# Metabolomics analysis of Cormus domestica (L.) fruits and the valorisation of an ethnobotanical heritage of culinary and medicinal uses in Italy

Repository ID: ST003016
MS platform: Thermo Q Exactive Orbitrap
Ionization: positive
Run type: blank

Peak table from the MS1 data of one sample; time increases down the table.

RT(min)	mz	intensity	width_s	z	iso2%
8.97	229.180	2.8e5	10	-	-
8.97	315.156	4.8e5	3	-	-
8.98	297.241	2.5e5	10	-	-
8.99	319.224	3.3e5	4	-	-
8.99	311.162	1.2e6	3	1	-
8.99	289.179	8.1e5	6	-	-
8.99	325.162	4.2e5	4	-	-
8.99	303.193	2.4e5	7	-	-
9.00	288.253	3.4e5	2	-	-
9.00	398.311	3.3e5	2	-	-
9.01	275.116	6.0e5	3	-	-
9.01	285.104	4.4e5	3	-	-
9.01	287.100	2.5e5	2	-	-
9.02	261.137	3.7e5	2	-	-
9.02	277.110	3.9e5	3	-	-
9.03	263.162	6.0e5	5	-	-
9.03	149.018	3.9e5	13	-	-
9.03	259.167	1.5e6	4	1	-
9.03	181.159	2.5e5	12	-	-
9.04	231.135	6.6e5	3	-	-
9.04	221.151	5.8e5	3	-	-
9.04	200.201	3.3e5	3	-	-
9.04	325.198	2.2e6	3	1	-
9.04	269.172	1.3e6	3	-	-
9.04	209.154	9.0e5	3	-	-
9.04	209.190	5.8e5	3	-	-
9.04	135.117	5.5e5	3	-	-
9.04	297.146	4.2e5	2	-	-
9.04	320.243	2.6e5	1	-	-
9.05	191.179	8.0e5	3	-	-
9.05	452.870	5.7e5	3	-	-
9.05	454.867	5.1e5	2	-	-
9.05	165.988	4.6e5	149	-	-
9.05	265.156	4.6e5	3	-	-
9.05	223.205	4.6e5	3	-	-
9.05	229.227	4.3e5	2	-	-
9.05	450.873	3.4e5	2	-	-
9.05	195.066	2.8e5	18	-	-
9.05	335.183	6.2e5	3	-	-
9.05	116.990	3.2e5	7	-	-
9.05	285.146	3.0e5	6	-	-
9.06	221.190	1.0e6	3	1	-
9.06	383.167	2.6e5	2	-	-
9.07	116.990	2.6e5	3	-	-
9.08	261.182	6.8e5	5	-	-
9.08	241.177	6.6e5	3	-	-
9.08	343.209	4.5e5	3	-	-
9.08	283.224	3.5e5	23	-	-
9.08	292.225	5.7e5	4	-	-
9.08	188.164	2.8e5	4	-	-
9.08	169.086	2.5e5	28	-	-
9.09	225.182	4.4e5	15	-	-
9.09	116.981	3.5e5	23	-	-
9.09	127.075	2.9e5	11	-	-
9.10	269.210	2.5e5	8	-	-
9.10	259.130	6.6e5	3	-	-
9.11	267.157	1.4e6	3	-	-
9.11	336.142	3.5e5	2	-	-
9.11	307.094	2.5e5	2	-	-
9.11	245.175	4.6e5	3	-	-
9.11	320.243	3.0e5	2	-	-
9.11	215.164	2.6e5	11	-	-
9.12	272.258	3.6e5	3	-	-
9.13	349.060	1.4e6	3	1	-
9.13	327.078	7.5e5	3	-	-
9.14	238.216	4.5e5	3	-	-
9.14	243.195	2.5e5	8	-	-
9.15	267.193	8.2e5	8	-	-
9.15	379.115	4.4e5	2	-	-
9.15	235.169	2.0e6	3	1	-
9.15	116.981	4.3e5	12	-	-
9.15	257.151	2.5e5	3	-	-
9.17	163.075	6.0e5	4	-	-
9.17	331.188	1.4e6	3	1	-
9.17	309.182	7.5e5	3	-	-
9.17	317.208	2.6e5	9	-	-
9.18	365.136	2.3e6	3	1	-
9.18	271.167	1.6e6	3	1	-
9.18	337.075	8.1e5	18	1	-
9.18	293.209	6.6e5	5	-	-
9.18	351.214	2.8e5	25	-	-
9.18	203.107	4.5e5	3	-	-
9.18	345.274	2.8e5	2	-	-
9.19	263.198	8.1e5	6	-	-
9.19	161.096	7.7e5	3	-	-
9.19	241.216	4.7e5	14	-	-
9.20	127.075	2.7e5	3	-	-
9.22	267.157	1.8e6	3	1	-
9.22	162.950	3.6e5	387	-	-
9.22	186.185	2.5e5	2	-	-
9.22	245.175	3.8e5	3	-	-
9.22	255.135	3.1e5	3	-	-
9.22	337.198	2.7e5	17	-	-
9.23	287.198	1.4e6	3	1	-
9.23	265.216	5.9e5	3	-	-
9.23	127.074	3.1e5	3	-	-
9.24	301.177	1.2e6	3	1	-
9.24	199.094	2.5e5	82	-	-
9.25	261.125	7.9e5	3	-	-
9.25	383.277	5.1e5	3	-	-
9.25	378.321	1.1e6	3	1	-
9.25	119.085	7.4e5	3	-	-
9.25	381.251	4.1e5	3	-	-
9.25	259.190	3.2e5	3	-	-
9.25	273.206	3.1e5	4	-	-
9.26	281.172	1.1e6	4	1	-
9.26	240.232	4.9e5	3	-	-
9.26	254.248	2.8e5	28	-	-
9.26	294.240	5.7e5	3	-	-
9.27	262.916	3.2e5	184	-	-
9.27	371.277	3.0e5	19	-	-
9.29	219.174	8.9e5	4	-	-
9.29	311.219	4.1e5	5	-	-
9.29	267.156	1.9e6	3	1	-
9.29	245.175	4.2e5	3	-	-
9.29	214.216	2.7e5	2	-	-
9.30	253.216	2.5e5	21	-	-
9.31	115.039	3.0e5	20	-	-
9.32	221.151	1.3e6	3	-	-
9.32	457.277	1.2e6	3	1	-
9.32	279.193	1.1e6	21	1	-
9.32	286.310	6.8e5	3	-	-
9.32	271.227	5.0e5	4	-	-
9.32	335.219	3.6e5	12	-	-
9.32	127.035	3.2e5	253	-	-
9.32	181.158	2.9e5	3	-	-
9.33	338.266	4.0e5	2	-	-
9.33	127.075	2.5e5	2	-	-
9.34	343.154	1.4e6	4	1	-
9.34	105.033	5.0e5	4	-	-
9.34	381.261	1.8e6	4	1	-
9.34	241.179	2.9e5	12	-	-
9.35	413.287	6.4e5	3	-	-
9.35	388.212	3.5e5	4	-	-
9.35	379.245	2.4e6	3	1	-
9.35	185.057	1.2e6	3	-	-
9.35	177.091	7.2e5	3	-	-
9.35	268.191	5.5e5	3	-	-
9.35	360.180	5.3e5	4	-	-
9.35	381.110	5.0e5	3	-	-
9.35	225.148	3.4e5	4	-	-
9.36	200.201	1.7e6	3	1	-
9.36	222.183	1.1e6	3	-	-
9.36	283.188	5.8e5	4	-	-
9.36	307.188	3.7e5	22	-	-
9.37	149.023	8.6e5	2	-	-
9.37	171.138	4.7e5	6	-	-
9.37	162.099	4.4e5	5	-	-
9.37	116.982	3.6e5	7	-	-
9.37	220.112	5.3e5	4	-	-
9.37	325.236	2.9e5	15	-	-
9.37	176.119	2.6e5	2	-	-
9.38	255.193	1.9e6	4	1	-
9.38	349.141	1.1e6	2	1	-
9.38	357.165	3.4e5	2	-	-
9.39	305.151	2.3e6	3	1	10
9.39	177.127	1.7e6	3	-	-
9.39	312.253	1.7e6	3	1	-
9.39	284.222	1.4e6	3	-	-
9.39	298.238	1.2e6	3	-	-
9.39	175.112	1.1e6	3	-	-
9.39	193.122	8.9e5	3	-	-
9.39	351.148	4.6e5	2	-	-
9.39	233.211	3.6e5	3	-	-
9.39	207.174	3.3e5	20	-	-
9.39	133.065	3.0e5	3	-	-
9.39	317.151	2.8e5	2	-	-
9.39	323.211	2.6e5	2	-	-
9.39	278.211	4.9e5	3	-	-
9.39	271.167	2.5e5	5	-	-
9.40	273.182	1.4e6	3	1	-
9.40	291.115	2.7e5	2	-	-
9.40	251.200	8.3e5	3	-	-
9.40	127.075	2.9e5	3	-	-
9.41	255.243	1.7e6	3	1	-
9.41	277.225	6.7e5	3	-	-
9.41	143.070	3.3e5	3	-	-
9.41	163.027	2.6e5	34	-	-
9.41	251.164	1.3e6	3	1	-
9.41	137.060	6.5e5	4	-	-
9.41	88.952	2.6e5	65	-	-
9.42	340.261	3.0e5	1	-	-
9.43	214.216	4.0e5	2	-	-
9.43	239.199	3.2e5	18	-	-
9.43	115.039	2.5e5	2	-	-
9.43	335.102	2.5e5	2	-	-
9.43	253.177	7.0e5	4	-	-
9.43	299.219	5.6e5	3	-	-
9.44	259.130	2.9e5	2	-	-
9.44	369.128	1.4e6	2	1	-
9.44	363.111	1.4e6	2	1	-
9.44	352.248	7.0e5	2	-	-
9.44	387.078	6.0e5	2	-	-
9.44	395.138	5.3e5	2	-	-
9.44	379.083	5.0e5	2	-	-
9.44	75.284	4.2e5	2	-	-
9.44	569.381	4.0e5	1	-	-
9.44	192.980	4.0e5	99	-	-
9.44	347.134	3.8e5	1	-	-
9.44	389.075	3.7e5	1	-	-
